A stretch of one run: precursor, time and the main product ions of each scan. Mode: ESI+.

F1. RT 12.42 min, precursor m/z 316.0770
173.0944: 110
227.1420: 132
239.1402: 259
241.1595: 147
257.0456: 120
272.0657: 248
285.0404: 404
286.0452: 104
299.0541: 406
300.0623: 9999
301.0653: 1654
302.0705: 335

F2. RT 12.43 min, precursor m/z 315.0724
239.1456: 111
257.0429: 176
272.0667: 242
285.0382: 436
299.0555: 360
300.0621: 9999
301.0648: 1706
302.0685: 227

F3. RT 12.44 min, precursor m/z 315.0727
257.0450: 145
272.0663: 223
285.0393: 439
299.0551: 384
300.0623: 9999
301.0658: 1642
302.0700: 194

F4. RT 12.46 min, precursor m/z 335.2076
69.0349: 2922
87.0426: 958
95.0863: 1296
99.0440: 1335
115.0395: 1665
145.1007: 1484
157.1029: 1037
159.1125: 1594
161.1266: 1728
175.1105: 966
185.0936: 990
187.1458: 1548
195.1029: 1178
197.1317: 1194
199.1461: 3369
227.1413: 1846
245.1589: 2176
271.2074: 4863
272.1997: 1461
289.2169: 9999
290.2205: 2145
299.2016: 1532

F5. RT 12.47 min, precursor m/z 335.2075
69.0341: 1680
99.0443: 1584
105.0690: 1661
107.0854: 1310
139.0753: 1042
145.1000: 816
147.1150: 1661
149.1350: 905
159.1162: 1036
161.0937: 810
161.1312: 1006
187.1446: 1048
199.1516: 2512
203.1790: 1715
227.1410: 2221
245.1553: 2651
253.1978: 1114
271.2094: 3020
289.2147: 9999
290.2222: 1822
299.1974: 1501
317.2154: 947

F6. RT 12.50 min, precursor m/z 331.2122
97.1010: 1540
119.0850: 3808
129.0556: 1836
143.0883: 1428
145.1007: 3369
157.1026: 9999
158.1021: 1766
159.1192: 2052
169.1002: 2181
171.1149: 2475
183.1122: 1783
185.1324: 2529
187.1496: 4753
207.1137: 1307
209.1326: 1878
211.1447: 3342
221.1326: 1965
223.1478: 5869
225.1610: 3991
239.1389: 1455
263.1833: 1377
281.1958: 1904

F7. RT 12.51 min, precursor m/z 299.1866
105.0692: 2262
143.0914: 2489
155.0825: 1697
156.0909: 1402
157.1021: 9999
158.1066: 1538
159.1173: 2341
169.1026: 3755
171.1162: 3235
183.1135: 2036
185.1307: 1708
197.1366: 1628
209.1329: 1877
211.1454: 2420
221.1345: 1832
223.1499: 8349
224.1497: 2805
225.1591: 3654
229.0536: 1505
257.0418: 5361
272.0758: 2115
285.0332: 4411

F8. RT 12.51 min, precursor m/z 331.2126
105.0689: 989
119.0867: 2416
129.0552: 1181
143.0886: 1009
145.1006: 2776
157.1004: 9999
158.1048: 1456
159.1174: 1468
169.1007: 1948
171.1161: 2264
183.1191: 1592
185.1319: 1780
187.1445: 4238
197.1316: 1985
207.1143: 2292
209.1314: 1854
211.1494: 2383
221.1306: 1222
223.1487: 6469
225.1645: 2646
263.1774: 1653
281.1884: 1940

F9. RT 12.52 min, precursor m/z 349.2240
119.0859: 2002
143.0874: 1149
145.1026: 1878
157.1012: 9999
159.1193: 1318
169.0983: 2361
171.1164: 2210
183.1159: 1429
185.1353: 1398
187.1463: 1615
197.1298: 1362
207.1136: 1504
209.1316: 2491
211.1477: 2695
221.1340: 1180
223.1484: 7890
224.1485: 1730
225.1613: 2573
263.1786: 3903
281.1877: 2871
297.1854: 1251
299.1989: 1618

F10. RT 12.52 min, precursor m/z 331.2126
97.1015: 1445
119.0854: 2275
145.1007: 3564
157.1011: 9999
158.1028: 1378
159.1146: 1236
169.1022: 1753
171.1177: 2012
183.1200: 1362
185.1298: 1680
187.1512: 3840
197.1322: 1440
207.1173: 1688
209.1322: 1842
211.1454: 2961
221.1321: 1378
223.1470: 7050
224.1515: 1411
225.1615: 2318
253.1953: 904
263.1782: 3386
281.1910: 2469

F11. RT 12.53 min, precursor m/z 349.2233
97.1009: 1514
119.0860: 2494
145.1004: 2981
157.1014: 9726
158.1053: 1859
159.1144: 1637
169.0995: 2658
171.1176: 2925
183.1165: 1549
185.1305: 1721
187.1472: 1883
197.1345: 1661
207.1164: 1736
209.1313: 3020
211.1476: 2663
223.1465: 9999
224.1510: 1745
225.1641: 3237
253.1945: 1689
263.1791: 3181
281.1882: 3408
299.2009: 1482

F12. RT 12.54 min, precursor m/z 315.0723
257.0443: 150
272.0659: 221
285.0395: 431
299.0546: 387
300.0620: 9999
301.0654: 1698
302.0669: 178

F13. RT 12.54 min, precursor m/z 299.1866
105.0708: 1489
119.0851: 1726
142.0773: 1789
145.1022: 2062
157.1011: 7660
169.1022: 3811
171.1177: 2932
183.1162: 2863
197.1322: 2189
207.1170: 1755
209.1307: 2102
211.1472: 3423
221.1290: 1842
223.1483: 9999
224.1515: 2402
225.1259: 2096
225.1628: 6201
239.1408: 1305
257.0410: 1455
263.1772: 1415
281.1912: 1518
285.0372: 3112

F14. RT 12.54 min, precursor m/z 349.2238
97.1012: 1144
119.0849: 2839
143.0872: 1148
145.0996: 2580
157.1005: 9999
158.1059: 1219
169.0994: 2588
171.1159: 2186
183.1170: 1229
185.1329: 1874
187.1448: 2091
197.1334: 1608
207.1154: 1387
209.1328: 2269
211.1464: 2340
223.1484: 7099
224.1499: 1410
225.1639: 2617
253.1912: 1827
263.1758: 3711
281.1907: 3413
299.2025: 1889

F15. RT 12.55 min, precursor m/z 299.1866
95.0840: 1648
105.0693: 1767
119.0835: 1608
143.0875: 1474
155.0855: 1808
157.0986: 9999
169.1009: 4853
171.1154: 3178
183.1151: 3117
197.1320: 3161
211.1497: 2966
221.1309: 1372
223.1472: 9247
224.1516: 2042
225.1255: 1670
225.1640: 6616
226.1672: 1767
239.1412: 1429
253.1940: 1559
263.1821: 1465
281.1872: 1350
285.0403: 1727

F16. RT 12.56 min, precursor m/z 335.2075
69.0329: 5219
95.0845: 5410
105.0704: 4970
107.0857: 6484
109.1007: 5678
119.0856: 7695
121.1016: 5888
133.1008: 5078
135.0807: 7128
139.0760: 8031
147.1164: 5580
157.0998: 5292
159.1153: 6415
161.1316: 8246
175.1116: 9887
187.1483: 9999
205.1582: 6044
225.1261: 5258
225.1602: 5024
253.1927: 5092
271.2031: 9540
299.2002: 5214

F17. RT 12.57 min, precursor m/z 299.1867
105.0676: 2088
119.0848: 2112
143.0839: 1407
145.1014: 2939
157.1008: 9999
159.1169: 1418
169.1027: 3750
171.1139: 3457
183.1167: 4189
197.1311: 2849
207.1132: 1284
209.1299: 2573
210.1431: 1351
211.1481: 3779
212.1488: 1317
223.1472: 8993
224.1539: 2438
225.1627: 6459
239.1432: 1875
253.1940: 2585
281.1917: 2095
285.0388: 2088

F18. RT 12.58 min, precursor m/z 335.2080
69.0335: 5649
95.0860: 4121
105.0695: 4848
107.0856: 6410
109.1012: 6205
115.0395: 4108
119.0849: 7070
121.1012: 5161
133.1013: 4970
135.0793: 6420
139.0748: 7558
145.1003: 4721
147.1179: 5229
159.1148: 5532
161.1315: 7533
175.1124: 7900
187.1479: 9999
205.1574: 5991
225.1589: 3942
253.1962: 4660
271.2061: 7807
299.2001: 5854

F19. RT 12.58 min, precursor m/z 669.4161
147.1154: 144
187.1436: 130
203.1753: 151
205.1576: 738
215.1418: 130
225.1235: 198
227.1428: 311
253.1946: 173
271.2062: 624
272.2126: 114
281.1915: 419
282.1863: 131
289.2172: 432
290.2195: 115
299.1993: 5995
300.2049: 1110
301.2040: 111
317.2106: 9999
318.2141: 2296
319.2188: 208
335.2206: 3320
336.2202: 969

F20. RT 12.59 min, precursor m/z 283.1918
157.0997: 719
169.1008: 1942
170.1016: 1183
171.1174: 928
179.0873: 799
181.0991: 1053
183.1135: 1643
185.1305: 794
194.1078: 1198
195.1170: 4157
197.1325: 1153
199.1496: 814
209.1330: 9999
210.1395: 2695
211.1523: 994
212.1480: 804
213.1639: 978
223.1481: 9394
224.1548: 2097
225.1622: 1872
227.1456: 763
265.2007: 889

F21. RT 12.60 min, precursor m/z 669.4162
113.0592: 101
139.0785: 106
147.1164: 137
153.0905: 205
161.1314: 235
205.1608: 663
206.1580: 150
215.1434: 167
215.1816: 124
227.1381: 279
271.2039: 705
281.1845: 738
282.1952: 104
289.2184: 601
299.2005: 5810
300.2032: 1244
301.2055: 109
317.2110: 9999
318.2127: 2235
319.2196: 225
335.2200: 3322
336.2237: 886

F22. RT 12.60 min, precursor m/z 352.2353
109.1002: 2534
121.1014: 2842
133.1021: 2218
139.0748: 4443
147.1192: 2780
157.0980: 3886
159.1150: 5541
161.1321: 3391
175.1099: 4060
187.1502: 3195
189.1629: 8022
205.1568: 2346
209.1284: 2173
223.1509: 2527
225.1225: 2263
225.1601: 2330
265.1918: 2780
271.2026: 4660
281.1891: 3315
289.2174: 2270
299.1992: 9999
300.2033: 2534

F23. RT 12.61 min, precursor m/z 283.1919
69.0687: 537
155.0825: 507
157.1007: 878
169.1022: 1764
171.1168: 871
179.0889: 700
181.1001: 582
183.1179: 1279
193.0996: 643
194.1061: 1719
195.1161: 3315
197.1316: 522
208.1248: 743
209.1321: 9491
210.1383: 3366
211.1463: 1514
213.1648: 1102
223.1477: 9999
224.1491: 1870
225.1601: 1726
265.1938: 1716
266.1960: 891

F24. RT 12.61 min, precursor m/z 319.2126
81.0701: 4057
93.0693: 1385
95.0855: 1817
105.0704: 1629
107.0862: 1361
119.0854: 2968
121.1012: 3774
133.1010: 1955
139.0763: 3015
145.1011: 1784
159.1169: 6884
187.1480: 1145
189.1638: 9999
190.1670: 1627
195.1183: 1365
209.1317: 5800
210.1369: 1673
213.1623: 1466
223.1482: 4973
225.1636: 1197
227.1779: 1631
265.1947: 1970

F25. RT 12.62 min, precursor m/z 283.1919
157.1017: 701
169.1012: 2331
171.1186: 543
179.0848: 799
181.1007: 725
183.1172: 979
194.1082: 1249
195.1161: 3193
197.1313: 517
199.1495: 707
208.1263: 492
209.1330: 8983
210.1380: 3549
211.1484: 1147
213.1646: 1599
223.1484: 9999
224.1522: 1772
225.1623: 1467
227.1417: 876
250.1681: 470
265.1974: 1120
266.1949: 470

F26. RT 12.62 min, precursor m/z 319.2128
81.0701: 3964
93.0700: 1034
95.0854: 1443
105.0700: 1621
107.0863: 1136
119.0856: 2678
121.1013: 3352
133.1006: 1850
139.0746: 3340
145.1012: 1599
147.1171: 1036
159.1167: 6464
187.1483: 1039
189.1637: 9999
190.1671: 1499
195.1159: 1348
209.1320: 5327
210.1382: 1326
213.1635: 1265
223.1487: 4489
227.1787: 1570
265.1951: 2024

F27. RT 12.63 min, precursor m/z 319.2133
81.0699: 3933
95.0857: 1545
105.0697: 1648
107.0857: 1257
119.0853: 2802
121.1011: 3466
133.1016: 1750
139.0754: 3303
145.1011: 1649
147.1164: 1229
159.1165: 6576
187.1484: 1217
189.1638: 9999
190.1671: 1545
195.1169: 1379
209.1322: 5439
210.1368: 1433
213.1637: 1306
223.1481: 4379
227.1789: 1539
265.1945: 1817
283.2050: 1009

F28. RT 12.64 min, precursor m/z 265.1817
107.0833: 327
155.0844: 853
159.1122: 491
165.0734: 414
167.0849: 372
169.1001: 765
179.0869: 776
180.0932: 560
181.0970: 1280
183.1180: 473
193.0996: 887
194.1098: 612
195.1164: 3852
196.1210: 647
197.1330: 724
207.1249: 421
208.1246: 685
209.1340: 5551
210.1366: 2223
211.1462: 769
223.1475: 9999
224.1501: 2247

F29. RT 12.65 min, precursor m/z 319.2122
81.0697: 3784
95.0854: 1520
105.0692: 1533
119.0855: 2866
121.1009: 3510
133.1012: 1671
139.0753: 3342
145.1010: 1604
147.1160: 1102
159.1165: 6547
187.1474: 987
189.1639: 9999
190.1679: 1431
195.1173: 1334
209.1318: 5556
210.1365: 1637
213.1632: 1348
223.1474: 4680
225.1627: 961
227.1774: 1543
265.1944: 1756
283.2043: 970

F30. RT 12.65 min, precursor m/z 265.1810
69.0703: 440
155.0853: 1445
169.1044: 912
171.1169: 415
179.0855: 631
180.0923: 655
181.0967: 969
183.1149: 1058
193.0998: 541
194.1089: 1527
195.1163: 3872
196.1216: 786
197.1303: 855
208.1241: 782
209.1323: 7416
210.1430: 2386
211.1427: 476
221.1480: 464
223.1463: 9999
224.1499: 2763
235.1475: 476
237.1615: 724

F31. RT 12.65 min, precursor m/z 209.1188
79.0522: 204
93.0709: 204
97.0680: 200
107.0840: 194
143.0733: 200
151.1320: 232
153.0718: 307
154.0867: 207
165.0701: 592
166.0761: 495
167.0863: 545
169.0991: 1210
170.1072: 207
178.0782: 351
179.0856: 9999
180.0894: 2717
181.0972: 840
182.1138: 200
193.1022: 1172
194.1086: 4067
195.1164: 1025
195.1656: 200

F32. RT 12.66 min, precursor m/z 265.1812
83.0842: 616
155.0873: 856
169.1032: 856
179.0873: 466
180.0983: 561
181.0998: 1155
182.1058: 1036
183.1171: 646
193.0999: 1070
194.1103: 1241
195.1148: 4126
196.1172: 1164
197.1322: 1421
207.1127: 595
208.1199: 698
209.1331: 8393
210.1387: 3161
211.1476: 920
221.1285: 672
223.1480: 9999
224.1512: 2529
237.1675: 868

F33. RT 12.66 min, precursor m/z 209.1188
67.0544: 288
93.0676: 258
124.1239: 258
132.1131: 239
151.1036: 170
154.0738: 251
162.1450: 197
165.0717: 591
166.0781: 382
167.0860: 482
167.1300: 173
169.0983: 2014
170.1062: 221
178.0826: 203
179.0856: 9999
180.0903: 1979
181.0973: 1084
182.1490: 173
193.1022: 700
194.1082: 3291
195.1127: 464
195.1620: 221

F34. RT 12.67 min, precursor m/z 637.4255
139.0737: 3357
157.0930: 2247
159.1168: 2573
187.1481: 2311
189.1649: 9457
190.1703: 1496
209.1314: 2311
223.1473: 1586
265.1954: 4253
281.1895: 3298
283.2046: 9164
284.2090: 2340
299.2001: 6703
300.2022: 1488
301.2153: 9999
302.2222: 1805
317.2094: 2001
319.2265: 2578
507.3798: 3022
583.4138: 2866
584.4090: 1509
601.4225: 1661

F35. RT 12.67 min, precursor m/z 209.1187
81.0667: 207
95.0906: 272
105.0721: 201
107.0816: 228
109.1036: 269
119.0810: 198
135.1166: 183
155.0809: 207
165.0749: 508
166.0727: 174
167.0874: 621
169.0990: 2007
178.0799: 219
179.0849: 9999
179.1928: 189
180.0893: 2019
180.1909: 189
181.1026: 1120
193.0973: 975
194.1098: 3227
195.1165: 612
207.1403: 186

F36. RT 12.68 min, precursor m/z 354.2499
81.0705: 1880
105.0694: 1078
119.0870: 1449
121.1008: 2549
133.1015: 949
139.0761: 3789
145.1005: 1332
157.0948: 1263
159.1180: 5410
173.1261: 1033
189.1625: 9999
190.1648: 1819
195.1134: 1014
209.1316: 3503
210.1385: 980
213.1642: 1369
223.1486: 1891
227.1806: 1063
261.1899: 1365
265.1952: 3215
283.2073: 1649
301.2150: 2580

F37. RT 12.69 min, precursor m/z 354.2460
81.0685: 2203
115.0366: 808
119.0849: 1876
121.1032: 1548
133.0997: 801
139.0762: 3103
145.0986: 948
147.1164: 1057
159.1163: 4724
173.1326: 938
187.1478: 1009
189.1635: 9999
190.1644: 1913
209.1337: 3322
223.1477: 2350
225.1620: 1327
227.1834: 1409
261.1883: 1449
265.1932: 2995
266.1945: 934
283.2022: 2254
301.2119: 1950

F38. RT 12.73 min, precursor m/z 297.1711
95.0839: 976
119.0849: 1271
143.0866: 732
143.1142: 724
157.1015: 715
169.0991: 1986
181.1023: 1119
183.1161: 2981
193.1048: 749
195.1188: 1986
196.1224: 766
208.1207: 1035
209.1352: 1221
211.1338: 909
221.1354: 2290
222.1474: 1145
223.1465: 9999
224.1536: 1413
237.1296: 4233
238.1294: 1540
239.1413: 1363
279.1763: 926

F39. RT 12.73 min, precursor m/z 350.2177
105.0694: 1254
115.0378: 2727
119.0877: 1774
131.0841: 1068
139.0735: 1467
145.0985: 1118
157.0990: 1324
159.1153: 1844
171.1131: 1545
183.1167: 1525
185.1301: 1083
209.1317: 2108
211.1447: 1503
221.1313: 3220
223.1460: 8715
224.1512: 1282
237.1297: 4216
239.1411: 2301
251.1765: 2435
279.1743: 2749
297.1858: 9999
298.1946: 1959

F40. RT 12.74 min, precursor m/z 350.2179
69.0340: 1236
105.0720: 1214
109.0968: 1450
115.0406: 1407
119.0854: 1278
139.0744: 2556
157.1035: 1806
159.1145: 1500
169.1104: 1658
183.1172: 2149
195.1187: 1285
209.1298: 2715
221.1307: 3427
223.1478: 8036
224.1504: 1322
237.1270: 2842
238.1320: 1415
239.1447: 1886
251.1784: 3386
279.1731: 2878
297.1834: 9999
298.1896: 2741

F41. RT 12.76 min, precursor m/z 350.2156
81.0695: 1368
115.0376: 1289
119.0899: 1240
157.0997: 2441
159.1166: 1575
183.1191: 1584
209.1348: 1693
210.1412: 1456
211.1415: 1761
221.1292: 3632
223.1097: 2863
223.1485: 7353
224.1451: 1712
237.1272: 7685
239.1384: 3139
251.1741: 3308
279.1773: 2588
281.1883: 1250
287.1977: 1210
297.1836: 9999
298.2021: 1712
299.1962: 1368

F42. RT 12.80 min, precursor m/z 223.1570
69.0765: 1016
71.0494: 824
77.0360: 1293
79.0517: 1274
81.0689: 2433
91.0556: 3017
93.0697: 3869
95.0864: 3706
96.0805: 785
97.0670: 1216
105.0707: 3305
107.0870: 2605
109.1014: 1772
111.0794: 900
119.0870: 9999
120.0888: 1044
121.1018: 1417
133.1018: 1111
137.0964: 1504
145.1016: 1265
147.1176: 1140
187.1436: 833

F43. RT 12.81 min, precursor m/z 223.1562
69.0727: 834
81.0692: 3120
91.0551: 2197
93.0718: 2350
95.0861: 2727
99.0837: 852
105.0712: 1642
107.0860: 1892
108.0885: 1076
109.0631: 745
111.0770: 825
119.0851: 9999
121.1007: 1669
123.0831: 735
123.1167: 690
125.0985: 1031
133.1031: 1999
137.0949: 1139
146.1093: 923
147.1195: 1273
163.1566: 699
167.1470: 735

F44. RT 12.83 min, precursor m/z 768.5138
157.0945: 470
205.1178: 335
253.1961: 300
317.2201: 312
363.2312: 382
376.2592: 9999
377.2599: 2334
393.2815: 6318
394.2799: 1741
515.3037: 329

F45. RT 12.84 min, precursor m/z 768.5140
115.0826: 486
317.2078: 334
376.2581: 9999
377.2634: 2578
377.3451: 481
378.2538: 288
393.2838: 5434
394.2837: 1860
394.4618: 311
395.2877: 475
398.3012: 317
674.0706: 305
751.6063: 300

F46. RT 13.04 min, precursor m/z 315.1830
121.1043: 493
123.0816: 402
123.1141: 472
133.0982: 402
139.0793: 669
145.1067: 444
147.1191: 592
157.0985: 846
185.0946: 606
201.1625: 423
223.1300: 486
225.1245: 613
227.1560: 796
229.1409: 423
239.1422: 1606
241.1635: 726
258.0623: 451
261.1782: 395
272.0502: 613
299.0605: 550
300.0612: 9999
301.0663: 1712

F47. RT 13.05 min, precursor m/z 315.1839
69.0320: 642
91.0554: 674
105.0713: 674
107.0819: 1186
159.1154: 718
163.1528: 653
173.0930: 773
183.1344: 674
209.1412: 1001
211.1410: 925
225.1268: 1317
227.1458: 827
237.1197: 707
239.1546: 1523
241.1517: 1186
271.1997: 653
285.0255: 707
285.0559: 914
298.2012: 685
299.0508: 1338
300.0652: 9999
301.0623: 2318

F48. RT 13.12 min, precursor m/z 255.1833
69.0702: 1725
81.0702: 2563
85.0640: 4336
91.0535: 1158
93.0700: 3466
95.0860: 5810
105.0699: 3623
107.0864: 4436
109.1018: 1786
119.0868: 3108
121.1007: 4492
125.0971: 1337
133.1020: 2607
135.1165: 3874
145.1021: 1615
149.1316: 1835
159.1158: 9999
161.1331: 1528
175.1478: 3166
177.1634: 4052
201.1635: 3003
219.1754: 1896

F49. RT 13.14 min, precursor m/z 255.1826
69.0694: 1756
81.0700: 3430
85.0663: 4914
93.0704: 4685
95.0859: 6357
105.0698: 3496
107.0854: 5151
109.1025: 2534
119.0854: 5073
121.1021: 5473
125.0959: 2400
133.1019: 3593
135.1168: 6215
145.1033: 1935
149.1334: 1952
159.1164: 9999
161.1318: 3244
175.1468: 3847
177.1633: 4834
189.1622: 1854
201.1644: 3288
219.1737: 2959

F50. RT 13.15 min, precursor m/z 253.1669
69.0700: 2915
81.0694: 4274
85.0640: 5844
93.0699: 6450
95.0863: 7040
105.0701: 5834
107.0849: 9691
109.1002: 5165
119.0863: 6176
121.1014: 8681
125.0949: 3098
133.1011: 7958
135.1168: 6586
137.0965: 2395
147.1177: 2915
149.1320: 3303
159.1178: 9999
161.1317: 3347
175.1474: 5170
177.1626: 6098
189.1613: 5039
201.1625: 3527

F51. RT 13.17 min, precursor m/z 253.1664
69.0710: 2412
81.0688: 4116
85.0649: 4885
93.0690: 5331
95.0853: 8256
105.0698: 5395
107.0855: 8066
109.1004: 3794
119.0850: 7260
121.1011: 7216
125.0948: 2534
133.1016: 6640
135.1158: 6860
147.1162: 3813
149.1315: 2925
159.1176: 9999
161.1301: 3735
175.1479: 5009
177.1641: 3481
189.1634: 5322
193.1551: 2403
201.1617: 4257

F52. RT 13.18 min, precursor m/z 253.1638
81.0701: 4306
83.0850: 3208
85.0642: 5278
93.0697: 6513
95.0854: 7861
105.0703: 4091
107.0856: 7499
109.1009: 3520
119.0864: 5854
121.1011: 7821
125.0976: 3034
133.1006: 6039
135.1167: 4401
147.1161: 5078
149.1348: 2359
159.1159: 9999
161.1332: 2313
175.1475: 4746
177.1634: 5605
189.1621: 4626
201.1651: 2265
219.1741: 3259

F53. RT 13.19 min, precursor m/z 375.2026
67.0565: 1047
83.0487: 6708
95.0501: 9999
96.0510: 1160
119.0871: 1122
135.0774: 1372
173.1298: 1084
177.1286: 1035
187.1080: 948
191.1440: 1846
201.1307: 3691
202.1276: 1234
209.1341: 1059
219.1441: 1135
231.1261: 1122
233.1513: 1110
241.1829: 1459
269.1910: 1671
297.1885: 1770
298.2083: 1084
302.1865: 1521
315.1939: 1783

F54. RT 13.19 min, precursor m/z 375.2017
67.0546: 1561
83.0502: 4130
95.0487: 9999
95.0869: 893
96.0498: 1131
113.0927: 1066
119.0905: 787
121.0995: 622
173.1321: 880
175.1714: 609
191.1454: 2052
192.1780: 735
193.1661: 861
201.1269: 4255
203.1504: 701
209.1182: 622
269.1908: 662
287.1996: 642
293.1848: 1164
297.1906: 715
302.1879: 973
315.1982: 2739

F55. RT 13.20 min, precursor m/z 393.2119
67.0525: 1079
95.0489: 6332
95.0886: 1432
113.0992: 1244
119.0852: 1399
123.1153: 1553
133.1020: 3369
173.1313: 1774
175.1470: 2092
191.1433: 7431
192.1480: 1982
201.1255: 4206
203.1367: 1167
209.1514: 1597
219.1347: 4802
237.1555: 2269
251.1690: 1410
255.1566: 2202
297.1716: 8261
315.1911: 2026
376.2557: 9999
377.2591: 2335

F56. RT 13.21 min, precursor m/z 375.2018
67.0542: 948
83.0493: 4838
95.0488: 9999
95.0805: 1438
113.0991: 685
119.0861: 737
133.1010: 1279
173.1320: 853
177.1280: 869
191.1428: 1622
192.1475: 648
201.1252: 4538
202.1309: 1058
219.1401: 800
229.1240: 653
233.1724: 721
241.1864: 1148
269.1966: 721
293.2107: 848
297.1814: 1422
315.1927: 2907
316.1966: 1095

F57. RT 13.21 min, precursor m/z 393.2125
67.0613: 1444
83.0486: 1982
95.0490: 5126
95.0861: 1326
96.0661: 1099
119.0830: 4018
133.0994: 5439
175.1490: 4589
191.1412: 7641
201.1267: 8900
202.1279: 1562
209.1531: 1164
219.1378: 8608
220.1388: 1411
221.1547: 1131
234.1643: 1142
251.1645: 1476
255.1563: 2403
297.1665: 7704
315.1895: 1714
376.2571: 9999
377.2556: 2187

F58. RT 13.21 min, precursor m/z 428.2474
95.0497: 4099
95.0858: 2903
113.0956: 5200
119.0887: 1866
133.1015: 1833
173.1319: 2286
175.1451: 3850
191.1422: 6484
193.1545: 1608
201.1259: 9999
219.1391: 5048
237.1512: 4089
251.1614: 1769
255.1589: 2707
269.1868: 2243
297.1747: 9730
298.1804: 1822
315.1940: 7236
316.2038: 1737
333.2052: 2384
375.2154: 5815
376.2151: 2934

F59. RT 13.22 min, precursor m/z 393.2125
67.0549: 1202
81.0713: 1124
95.0489: 6445
95.0844: 1089
119.0850: 3405
133.1020: 4477
173.1346: 1811
175.1497: 2038
191.1425: 9999
192.1474: 2030
201.1276: 7587
209.1493: 1297
219.1385: 5746
220.1409: 1306
237.1469: 1507
251.1625: 1899
255.1585: 1872
297.1721: 6469
298.1762: 1001
315.1979: 1028
376.2589: 9457
377.2587: 1542

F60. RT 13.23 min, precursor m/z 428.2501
95.0496: 5786
95.0852: 1551
113.0965: 4958
119.0839: 1355
133.0988: 1371
173.1283: 1543
175.1470: 2470
177.1235: 1847
191.1445: 4367
201.1271: 9999
202.1347: 1330
219.1403: 3457
237.1465: 3645
241.1970: 1199
251.1743: 1930
255.1567: 2519
269.1891: 2217
297.1734: 6469
298.1695: 1437
315.1913: 5195
333.2051: 2159
375.2123: 3916

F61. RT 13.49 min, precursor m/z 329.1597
77.0282: 531
79.0560: 740
81.0658: 698
85.0711: 562
91.0534: 1937
93.0690: 4582
95.0903: 719
107.0854: 1886
119.0821: 656
125.0963: 833
133.0982: 583
135.1173: 1719
137.0589: 1083
141.0686: 615
145.0270: 1969
161.1274: 531
177.0538: 9999
178.0591: 1448
195.0601: 666
199.1154: 521
203.1029: 583
211.1000: 729

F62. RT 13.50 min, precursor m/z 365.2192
69.0335: 1276
107.0490: 633
111.0831: 602
119.0836: 806
129.0486: 704
133.1007: 867
135.1161: 633
135.1396: 612
139.0708: 1235
146.0642: 602
147.1152: 847
160.1152: 663
161.1442: 633
175.1142: 939
227.0899: 673
229.1597: 684
241.1574: 755
287.1993: 9999
288.2049: 2123
297.1780: 704
315.1905: 847
347.2125: 571

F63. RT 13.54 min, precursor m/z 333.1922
69.0331: 2949
87.0453: 1196
105.0685: 938
107.0845: 1660
109.0624: 980
109.1012: 1535
115.0370: 1567
119.0874: 3029
133.0983: 1175
135.0810: 3122
137.0965: 948
139.0762: 9999
145.1026: 1350
149.0934: 1103
161.0910: 1113
161.1322: 1887
175.1408: 1083
185.1307: 1052
187.1460: 1999
203.1411: 1711
221.1508: 1999
289.2120: 969

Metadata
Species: Eremophila spectabilis
Acquired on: micrOTOF-Q II
Preparation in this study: Leaf material extracted (weight normalised), 50% acetonitrile extract, LC-MS/MS on micrOTOF-Q II, used for feature-based molecular networking.
Material: leaf extract
Phylogenetic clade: h12
Setting: eremean
Data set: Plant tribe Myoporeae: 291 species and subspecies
